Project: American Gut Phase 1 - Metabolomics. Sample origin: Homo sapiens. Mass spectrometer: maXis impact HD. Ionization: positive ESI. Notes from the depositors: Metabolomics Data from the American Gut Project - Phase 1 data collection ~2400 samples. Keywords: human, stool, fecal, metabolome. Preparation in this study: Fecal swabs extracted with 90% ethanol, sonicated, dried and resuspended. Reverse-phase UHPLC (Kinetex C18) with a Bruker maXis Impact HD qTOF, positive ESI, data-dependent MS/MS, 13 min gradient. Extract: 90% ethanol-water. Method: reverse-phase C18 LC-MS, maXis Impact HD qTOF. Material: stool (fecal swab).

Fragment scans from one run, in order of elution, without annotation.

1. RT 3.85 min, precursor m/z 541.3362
80.055 , 27; 89.061 , 81; 103.042 , 12; 133.088 , 100
134.091 , 11; 135.108 , 11; 155.104 , 10; 177.113 , 60
188.105 , 12; 191.775 , 9; 199.130 , 15; 210.119 , 32
215.129 , 72; 221.140 , 26; 232.132 , 15; 243.148 , 13
303.178 , 13; 337.107 , 9; 345.164 , 13; 481.245 , 11
523.308 , 11; 538.339 , 12

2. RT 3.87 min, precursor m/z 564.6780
87.045 , 12; 89.061 , 92; 107.070 , 14; 111.071 , 16
124.082 , 47; 133.060 , 12; 133.087 , 64; 144.078 , 23
155.100 , 40; 166.094 , 15; 168.106 , 22; 175.097 , 32
177.113 , 100; 199.123 , 32; 210.118 , 22; 221.137 , 71
243.150 , 14; 309.198 , 17; 383.705 , 14; 547.345 , 13
561.344 , 16; 562.330 , 12

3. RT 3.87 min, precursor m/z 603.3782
89.061 , 24; 125.097 , 7; 133.089 , 19; 177.113 , 5
197.118 , 4; 197.148 , 4; 210.113 , 7; 215.091 , 5
215.129 , 100; 216.132 , 10; 259.155 , 12; 280.155 , 6
285.167 , 4; 303.182 , 19; 391.232 , 4; 555.296 , 4
567.340 , 16; 568.359 , 6; 585.354 , 10; 586.351 , 8
600.006 , 6; 603.381 , 29

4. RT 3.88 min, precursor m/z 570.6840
89.061 , 100; 102.070 , 19; 133.087 , 59; 145.104 , 9
155.101 , 20; 166.090 , 12; 177.112 , 57; 185.120 , 13
199.129 , 35; 210.111 , 20; 212.140 , 9; 215.120 , 12
221.113 , 18; 221.141 , 33; 237.145 , 11; 254.144 , 9
265.167 , 17; 274.930 , 15; 283.168 , 10; 471.212 , 12
471.246 , 12; 563.335 , 11

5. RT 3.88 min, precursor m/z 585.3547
89.062 , 93; 124.080 , 27; 131.073 , 14; 133.087 , 100
144.078 , 34; 155.097 , 25; 166.095 , 15; 177.113 , 99
188.106 , 14; 199.127 , 38; 210.118 , 18; 215.127 , 79
221.139 , 34; 232.135 , 18; 235.793 , 17; 243.144 , 18
254.142 , 19; 303.178 , 26; 305.160 , 14; 567.336 , 34
580.005 , 19; 583.376 , 28

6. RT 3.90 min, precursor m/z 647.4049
89.060 , 4; 125.096 , 8; 133.086 , 16; 177.120 , 10
198.125 , 6; 215.128 , 100; 216.104 , 4; 216.134 , 8
259.155 , 29; 271.174 , 3; 283.176 , 3; 303.180 , 6
343.112 , 3; 347.210 , 6; 391.235 , 7; 551.928 , 3
611.370 , 10; 614.304 , 4; 629.380 , 16; 630.379 , 8
631.364 , 5; 647.402 , 18

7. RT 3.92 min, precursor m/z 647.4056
90.066 , 9; 133.087 , 14; 177.109 , 7; 215.129 , 100
216.133 , 13; 217.136 , 9; 241.146 , 5; 246.141 , 5
259.153 , 26; 285.170 , 5; 303.179 , 30; 304.183 , 5
347.204 , 6; 458.868 , 5; 463.253 , 6; 611.369 , 13
612.369 , 9; 616.528 , 5; 629.374 , 25; 630.356 , 5
633.855 , 5; 647.408 , 35

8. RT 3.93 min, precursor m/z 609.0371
89.061 , 95; 102.073 , 16; 133.086 , 53; 139.157 , 15
146.095 , 40; 155.104 , 23; 177.111 , 100; 188.104 , 25
199.126 , 29; 221.140 , 57; 225.176 , 14; 232.098 , 13
277.103 , 19; 323.100 , 17; 342.821 , 15; 367.708 , 17
387.072 , 13; 507.304 , 14; 553.245 , 13; 583.374 , 12
585.313 , 14; 607.336 , 44

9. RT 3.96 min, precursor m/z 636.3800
80.056 , 24; 87.046 , 17; 89.061 , 47; 133.087 , 100
143.067 , 13; 155.070 , 15; 175.095 , 20; 177.115 , 23
199.127 , 14; 210.119 , 17; 221.137 , 20; 226.090 , 11
243.153 , 28; 265.163 , 16; 270.841 , 12; 276.842 , 11
294.824 , 11; 300.938 , 14; 341.153 , 11; 442.123 , 12
582.029 , 14; 582.353 , 12

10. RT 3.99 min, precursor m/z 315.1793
133.104 , 4; 140.080 , 5; 145.031 , 5; 149.059 , 5
159.176 , 4; 167.060 , 5; 190.990 , 6; 213.112 , 4
229.132 , 8; 235.031 , 5; 240.009 , 6; 246.066 , 5
253.159 , 7; 255.113 , 6; 257.135 , 4; 269.131 , 5
271.161 , 6; 273.040 , 4; 294.086 , 5; 298.227 , 5
313.213 , 4; 315.178 , 100

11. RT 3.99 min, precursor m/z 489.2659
80.054 , 19; 89.062 , 14; 102.068 , 15; 124.081 , 10
133.089 , 28; 137.063 , 8; 168.114 , 9; 177.115 , 16
188.174 , 9; 190.117 , 9; 221.138 , 8; 243.154 , 13
245.146 , 12; 257.173 , 8; 277.230 , 8; 303.667 , 10
414.263 , 11; 416.212 , 9; 438.319 , 8; 441.541 , 7
469.048 , 10; 489.264 , 100

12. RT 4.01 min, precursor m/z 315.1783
123.071 , 8; 128.064 , 7; 159.032 , 9; 173.107 , 10
176.071 , 8; 191.084 , 10; 198.066 , 8; 199.080 , 6
210.160 , 12; 225.008 , 8; 229.138 , 25; 242.106 , 11
246.134 , 9; 259.143 , 8; 265.067 , 7; 265.130 , 7
282.146 , 15; 308.060 , 9; 313.103 , 7; 313.127 , 8
313.233 , 9; 315.178 , 100

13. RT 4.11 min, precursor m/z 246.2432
87.105 , 3; 95.085 , 5; 120.084 , 6; 124.085 , 21
148.087 , 4; 169.124 , 5; 172.998 , 4; 177.164 , 4
179.126 , 4; 180.981 , 4; 183.139 , 4; 185.131 , 4
187.040 , 5; 209.117 , 5; 218.096 , 3; 219.090 , 3
228.238 , 6; 228.962 , 6; 235.094 , 5; 235.118 , 4
243.098 , 5; 246.245 , 100

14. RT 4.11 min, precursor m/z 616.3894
89.060 , 31; 199.066 , 14; 199.129 , 17; 225.930 , 13
228.913 , 16; 229.145 , 100; 232.140 , 16; 241.945 , 17
242.932 , 12; 243.942 , 29; 245.937 , 37; 246.921 , 17
247.934 , 23; 254.932 , 19; 263.946 , 12; 269.939 , 22
311.948 , 19; 415.968 , 14; 475.987 , 17; 540.010 , 26
599.356 , 18; 616.395 , 86

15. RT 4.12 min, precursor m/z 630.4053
89.059 , 17; 102.068 , 9; 124.083 , 22; 144.075 , 12
177.110 , 21; 188.098 , 11; 189.888 , 15; 199.134 , 100
222.143 , 10; 287.225 , 14; 335.224 , 9; 379.168 , 10
382.989 , 10; 399.140 , 9; 474.136 , 11; 497.057 , 9
529.215 , 9; 537.027 , 9; 595.359 , 15; 595.403 , 15
628.708 , 9; 630.411 , 57

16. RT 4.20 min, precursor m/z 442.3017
89.059 , 5; 133.087 , 13; 143.108 , 100; 144.111 , 12
173.082 , 3; 173.115 , 2; 275.187 , 4; 321.127 , 3
425.276 , 26; 426.273 , 7; 427.275 , 2; 442.303 , 32

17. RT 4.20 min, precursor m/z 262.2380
85.095 , 5; 118.087 , 5; 119.083 , 4; 122.080 , 11
125.099 , 4; 177.990 , 4; 183.137 , 3; 196.904 , 4
199.170 , 3; 214.219 , 21; 215.220 , 3; 216.089 , 3
216.223 , 4; 239.015 , 4; 240.032 , 4; 243.105 , 6
252.051 , 3; 262.240 , 100

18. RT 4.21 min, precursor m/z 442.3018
89.060 , 6; 133.085 , 8; 143.108 , 100; 144.110 , 7
177.113 , 4; 187.138 , 2; 208.956 , 2; 258.175 , 2
275.187 , 3; 425.197 , 2; 425.277 , 31; 426.268 , 2
426.297 , 3; 442.301 , 15

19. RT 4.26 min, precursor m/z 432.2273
109.067 , 9; 132.092 , 8; 133.099 , 7; 151.111 , 10
161.120 , 10; 175.111 , 9; 177.164 , 9; 197.138 , 9
235.135 , 100; 288.994 , 8; 295.152 , 46; 299.126 , 8
318.817 , 8; 335.076 , 8; 356.172 , 9; 372.720 , 9
375.024 , 14; 400.844 , 8; 402.173 , 9; 415.233 , 12
423.128 , 8; 425.692 , 9

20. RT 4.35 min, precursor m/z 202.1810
84.960 , 1; 96.940 , 1; 130.161 , 1; 153.126 , 2
156.173 , 3; 157.984 , 1; 160.967 , 1; 161.099 , 1
162.072 , 2; 174.187 , 41; 175.187 , 3; 178.991 , 1
184.099 , 2; 184.171 , 14; 185.172 , 2; 202.181 , 100

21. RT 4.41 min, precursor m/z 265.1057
129.103 , 97; 131.069 , 76; 134.071 , 97; 145.098 , 88
173.155 , 76; 188.933 , 82; 228.090 , 70; 245.114 , 100
254.158 , 91

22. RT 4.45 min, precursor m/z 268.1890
75.043 , 7; 81.072 , 6; 99.985 , 5; 107.086 , 5
115.105 , 5; 147.004 , 11; 167.087 , 5; 191.077 , 4
201.026 , 6; 218.958 , 5; 222.909 , 6; 251.159 , 5
258.112 , 9; 268.192 , 100

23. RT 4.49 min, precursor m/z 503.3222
81.070 , 12; 85.100 , 10; 111.117 , 9; 131.067 , 14
137.128 , 12; 142.098 , 10; 171.138 , 12; 175.058 , 11
183.128 , 9; 222.141 , 11; 223.050 , 11; 233.182 , 19
277.236 , 15; 291.215 , 11; 336.394 , 16; 403.206 , 9
419.126 , 9; 433.235 , 11; 461.250 , 17; 489.536 , 11
501.351 , 11; 503.322 , 100

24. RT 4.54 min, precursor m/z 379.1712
93.060 , 9; 99.044 , 7; 133.959 , 7; 153.051 , 7
159.118 , 9; 178.888 , 7; 197.150 , 7; 216.962 , 7
231.128 , 7; 232.937 , 8; 237.145 , 13; 259.115 , 9
260.153 , 9; 303.194 , 7; 319.154 , 47; 322.210 , 9
337.135 , 7; 360.018 , 7; 361.277 , 8; 364.338 , 8
367.186 , 8; 379.176 , 100

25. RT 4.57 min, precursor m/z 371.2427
81.073 , 8; 82.076 , 7; 88.037 , 8; 107.050 , 10
107.088 , 7; 135.121 , 9; 145.110 , 8; 177.135 , 21
184.202 , 8; 214.020 , 7; 217.110 , 11; 224.980 , 7
229.917 , 8; 237.145 , 9; 251.038 , 8; 265.122 , 8
291.972 , 8; 306.906 , 7; 347.741 , 10; 353.241 , 8
369.223 , 16; 371.242 , 100

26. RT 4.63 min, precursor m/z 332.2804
93.065 , 8; 98.105 , 10; 118.088 , 24; 120.096 , 15
121.102 , 11; 133.105 , 8; 141.129 , 9; 164.096 , 44
166.030 , 8; 169.120 , 8; 173.139 , 9; 177.126 , 10
189.121 , 8; 209.093 , 11; 265.149 , 8; 267.222 , 8
292.224 , 8; 299.140 , 16; 315.171 , 8; 325.728 , 10
329.152 , 9; 332.282 , 100

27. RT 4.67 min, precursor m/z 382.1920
81.071 , 12; 105.076 , 13; 116.997 , 11; 121.100 , 13
133.105 , 33; 137.099 , 13; 138.136 , 12; 141.119 , 14
161.136 , 23; 162.141 , 13; 179.150 , 23; 242.842 , 13
261.149 , 44; 321.173 , 72; 322.185 , 25; 323.155 , 30
329.042 , 12; 330.032 , 15; 347.050 , 15; 348.042 , 14
367.271 , 14; 382.194 , 100

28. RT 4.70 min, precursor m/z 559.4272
79.057 , 22; 87.046 , 17; 89.062 , 39; 117.093 , 100
135.116 , 17; 175.089 , 21; 175.137 , 52; 232.115 , 24
233.176 , 34; 245.164 , 18; 260.117 , 17; 295.126 , 17
301.067 , 19; 303.063 , 18; 337.164 , 18; 369.166 , 18
387.025 , 17; 406.183 , 17; 448.352 , 21; 531.136 , 17
541.392 , 57; 542.402 , 20

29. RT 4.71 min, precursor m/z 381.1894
95.084 , 4; 119.086 , 4; 123.121 , 4; 180.130 , 4
203.138 , 4; 211.148 , 5; 226.011 , 4; 239.163 , 4
243.103 , 7; 261.142 , 7; 323.144 , 8; 323.173 , 9
329.038 , 11; 340.164 , 4; 341.087 , 5; 341.180 , 6
341.238 , 5; 345.966 , 6; 347.062 , 7; 352.078 , 6
379.164 , 6; 381.191 , 100

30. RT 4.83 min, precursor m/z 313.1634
91.053 , 5; 107.086 , 11; 113.058 , 8; 133.063 , 5
144.104 , 6; 147.123 , 7; 151.075 , 6; 175.151 , 7
196.084 , 6; 211.169 , 7; 215.084 , 6; 224.069 , 5
229.081 , 7; 230.894 , 6; 234.145 , 9; 237.121 , 5
245.113 , 5; 275.215 , 6; 279.236 , 5; 295.223 , 5
311.106 , 6; 313.163 , 100

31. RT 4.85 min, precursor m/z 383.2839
171.139 , 100; 172.142 , 13; 365.254 , 11

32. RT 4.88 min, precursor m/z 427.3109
171.139 , 100; 172.142 , 10; 409.281 , 19; 410.283 , 3

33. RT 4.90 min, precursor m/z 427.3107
171.139 , 100; 172.142 , 11; 409.281 , 15; 410.283 , 3

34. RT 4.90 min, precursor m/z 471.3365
89.061 , 4; 133.087 , 3; 171.139 , 100; 172.143 , 12
453.306 , 16; 454.309 , 5; 469.202 , 3; 471.334 , 3

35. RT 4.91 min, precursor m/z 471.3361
89.061 , 3; 133.087 , 3; 171.139 , 100; 172.142 , 10
453.307 , 14; 454.309 , 5; 471.336 , 3

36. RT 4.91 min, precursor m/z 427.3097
89.062 , 2; 171.139 , 100; 172.142 , 11; 409.280 , 14
410.283 , 4

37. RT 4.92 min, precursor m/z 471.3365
89.061 , 3; 133.086 , 4; 171.139 , 100; 172.142 , 13
453.307 , 17; 454.309 , 5; 471.337 , 4

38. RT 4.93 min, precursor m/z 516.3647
89.061 , 4; 133.087 , 5; 171.139 , 100; 172.143 , 11
177.112 , 2; 497.333 , 19; 498.336 , 5; 514.359 , 24

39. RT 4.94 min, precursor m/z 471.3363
133.086 , 3; 171.139 , 100; 172.142 , 11; 453.306 , 16
454.311 , 5; 471.334 , 3

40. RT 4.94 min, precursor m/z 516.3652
89.061 , 3; 133.087 , 5; 171.139 , 100; 172.142 , 11
497.333 , 20; 498.336 , 6; 514.359 , 25

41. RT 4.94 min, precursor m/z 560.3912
89.061 , 5; 133.087 , 6; 171.139 , 100; 172.142 , 11
177.113 , 2; 541.359 , 17; 542.363 , 4; 558.385 , 35
560.393 , 2

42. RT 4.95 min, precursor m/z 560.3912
89.061 , 4; 133.087 , 6; 171.139 , 100; 172.143 , 11
177.113 , 3; 541.358 , 23; 542.362 , 7; 558.385 , 51
560.393 , 3

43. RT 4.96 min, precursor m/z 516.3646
89.060 , 4; 133.087 , 4; 171.139 , 100; 172.142 , 11
497.332 , 16; 498.337 , 4; 514.359 , 22

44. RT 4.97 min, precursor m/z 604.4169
89.061 , 7; 133.087 , 7; 171.139 , 100; 172.142 , 11
177.113 , 4; 585.385 , 21; 586.387 , 6; 587.390 , 2
602.411 , 72; 604.417 , 4

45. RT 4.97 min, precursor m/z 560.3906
89.061 , 5; 133.087 , 6; 171.139 , 100; 172.142 , 11
177.113 , 2; 541.358 , 17; 542.361 , 5; 558.385 , 34
560.390 , 2

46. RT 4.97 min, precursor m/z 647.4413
89.061 , 5; 133.087 , 8; 171.139 , 100; 172.142 , 10
177.114 , 2; 629.411 , 8; 630.414 , 4; 647.441 , 17

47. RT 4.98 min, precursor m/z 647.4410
89.061 , 7; 133.087 , 7; 171.139 , 100; 172.143 , 11
177.113 , 3; 629.411 , 16; 630.415 , 5; 647.441 , 27

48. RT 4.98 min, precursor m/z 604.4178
89.061 , 6; 133.088 , 6; 171.139 , 100; 172.143 , 13
177.112 , 3; 585.384 , 14; 586.388 , 4; 602.411 , 46
604.421 , 3

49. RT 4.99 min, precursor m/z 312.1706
123.119 , 4; 148.058 , 3; 152.061 , 6; 161.068 , 10
171.138 , 21; 174.073 , 10; 175.155 , 3; 181.044 , 5
189.045 , 5; 196.083 , 7; 205.087 , 4; 207.057 , 10
218.100 , 10; 227.106 , 5; 233.075 , 5; 245.135 , 3
249.119 , 5; 251.083 , 15; 268.142 , 5; 277.096 , 5
290.068 , 3; 312.170 , 100

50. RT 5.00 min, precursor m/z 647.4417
89.061 , 7; 133.087 , 7; 171.139 , 100; 172.142 , 10
177.113 , 2; 629.412 , 11; 630.414 , 4; 647.440 , 17

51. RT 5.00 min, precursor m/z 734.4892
89.061 , 8; 133.086 , 9; 171.139 , 100; 172.142 , 11
177.115 , 4; 717.463 , 7; 718.468 , 2; 734.490 , 51

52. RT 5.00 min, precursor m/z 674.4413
89.061 , 8; 133.086 , 9; 171.139 , 100; 172.143 , 10
177.112 , 3; 303.218 , 3; 674.439 , 4

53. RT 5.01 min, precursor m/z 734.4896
89.061 , 8; 133.087 , 7; 171.139 , 100; 172.143 , 10
177.113 , 4; 717.464 , 10; 718.466 , 3; 734.489 , 92

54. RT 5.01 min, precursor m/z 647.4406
89.061 , 9; 133.087 , 8; 171.139 , 100; 172.142 , 12
177.113 , 2; 629.411 , 15; 630.415 , 5; 647.441 , 23

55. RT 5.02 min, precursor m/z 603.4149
89.061 , 5; 133.086 , 7; 171.139 , 100; 172.142 , 11
177.115 , 3; 585.384 , 14; 586.389 , 3; 603.415 , 17

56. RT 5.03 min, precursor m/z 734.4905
89.061 , 8; 133.087 , 8; 171.139 , 100; 172.142 , 10
177.113 , 3; 717.468 , 5; 734.491 , 58

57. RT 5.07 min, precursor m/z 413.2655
89.057 , 8; 93.071 , 3; 93.859 , 4; 109.102 , 3
127.117 , 4; 133.085 , 6; 171.140 , 42; 172.144 , 3
173.140 , 3; 205.127 , 3; 215.172 , 3; 277.208 , 3
289.163 , 3; 357.284 , 3; 392.096 , 3; 401.255 , 3
410.723 , 4; 410.753 , 4; 411.145 , 3; 411.201 , 4
411.345 , 3; 413.267 , 100

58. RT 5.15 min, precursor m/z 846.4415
119.086 , 48; 120.089 , 4; 129.057 , 2; 135.082 , 20
147.066 , 3; 281.138 , 14; 282.143 , 2; 415.212 , 100
416.215 , 27; 417.216 , 4; 432.237 , 32; 433.243 , 9
437.193 , 25; 438.195 , 3

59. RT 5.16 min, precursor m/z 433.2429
107.087 , 4; 119.086 , 100; 120.090 , 12; 129.054 , 4
133.064 , 3; 135.082 , 40; 136.085 , 6; 281.140 , 16
282.144 , 2; 415.211 , 29; 416.218 , 11; 417.219 , 3

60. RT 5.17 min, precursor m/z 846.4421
119.087 , 47; 120.090 , 7; 129.055 , 2; 135.082 , 19
147.065 , 3; 281.139 , 13; 282.142 , 2; 415.212 , 100
416.216 , 28; 417.219 , 5; 432.239 , 38; 433.242 , 11
437.195 , 25; 438.198 , 3

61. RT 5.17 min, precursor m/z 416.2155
107.087 , 3; 119.087 , 100; 120.090 , 13; 135.081 , 17
147.067 , 3; 416.217 , 3

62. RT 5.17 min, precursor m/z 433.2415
91.055 , 3; 107.086 , 6; 111.045 , 4; 119.087 , 100
120.090 , 13; 129.055 , 4; 135.081 , 47; 136.085 , 6
147.066 , 4; 281.138 , 11; 282.142 , 3; 405.164 , 3
415.212 , 31; 416.216 , 10

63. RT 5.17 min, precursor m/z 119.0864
105.045 , 13; 115.058 , 13; 116.060 , 4; 117.071 , 12
119.086 , 100
